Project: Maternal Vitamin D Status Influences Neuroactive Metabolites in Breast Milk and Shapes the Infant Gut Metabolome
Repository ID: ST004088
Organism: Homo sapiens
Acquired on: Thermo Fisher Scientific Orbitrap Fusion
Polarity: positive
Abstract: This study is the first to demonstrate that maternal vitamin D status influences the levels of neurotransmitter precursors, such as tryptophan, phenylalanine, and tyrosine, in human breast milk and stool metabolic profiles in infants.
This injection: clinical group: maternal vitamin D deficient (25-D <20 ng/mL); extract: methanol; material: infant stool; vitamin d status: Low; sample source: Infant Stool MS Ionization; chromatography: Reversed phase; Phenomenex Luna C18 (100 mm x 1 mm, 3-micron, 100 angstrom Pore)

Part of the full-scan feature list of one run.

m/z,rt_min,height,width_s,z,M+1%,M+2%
302.5915,2.16,3.5e4,14,-,-,-
140.0818,2.16,3.4e4,20,-,-,-
221.0332,2.16,2.1e4,16,-,-,-
306.0494,2.16,1.8e4,10,-,-,-
204.5711,2.16,1.8e4,17,-,-,-
205.5520,2.16,1.7e4,12,-,-,-
212.5599,2.17,8.9e4,11,-,-,-
321.0139,2.17,6.8e4,24,-,-,-
371.1480,2.17,4.4e4,12,-,-,-
156.0543,2.17,2.3e4,17,-,-,-
229.5437,2.17,2.2e4,7,-,-,-
221.0591,2.17,1.8e4,9,-,-,-
110.0088,2.17,1.8e4,17,-,-,-
129.1023,2.17,1.7e4,22,-,-,-
123.0404,2.17,1.6e4,18,-,-,-
249.0454,2.17,1.5e4,8,-,-,-
160.0443,2.17,1.5e4,10,-,-,-
323.1048,2.18,2.6e4,11,-,-,-
113.0710,2.18,2.3e4,25,-,-,-
249.0281,2.18,1.8e4,18,-,-,-
466.1719,2.18,1.6e4,13,-,-,-
117.1023,2.19,5.4e4,21,-,-,-
213.5676,2.19,2.7e4,21,-,-,-
104.0529,2.20,3.2e4,18,-,-,-
167.0128,2.20,2.0e4,18,-,-,-
446.3834,2.20,2.0e4,28,-,-,-
465.1684,2.21,9.2e4,14,-,-,-
237.0055,2.21,3.8e4,21,-,-,-
414.3573,2.21,1.9e4,23,-,-,-
178.1074,2.21,5.2e4,16,-,-,-
154.9902,2.21,2.1e4,20,-,-,-
293.1341,2.21,1.7e4,19,-,-,-
225.5608,2.23,1.4e4,7,-,-,-
166.0723,2.24,7.4e4,24,-,-,-
249.1080,2.24,4.0e4,16,-,-,-
174.0509,2.24,3.7e4,12,-,-,-
181.0709,2.24,2.8e4,12,-,-,-
155.9743,2.24,1.5e4,16,-,-,-
191.0775,2.25,8.1e4,12,-,-,-
131.0452,2.25,6.1e4,12,-,-,-
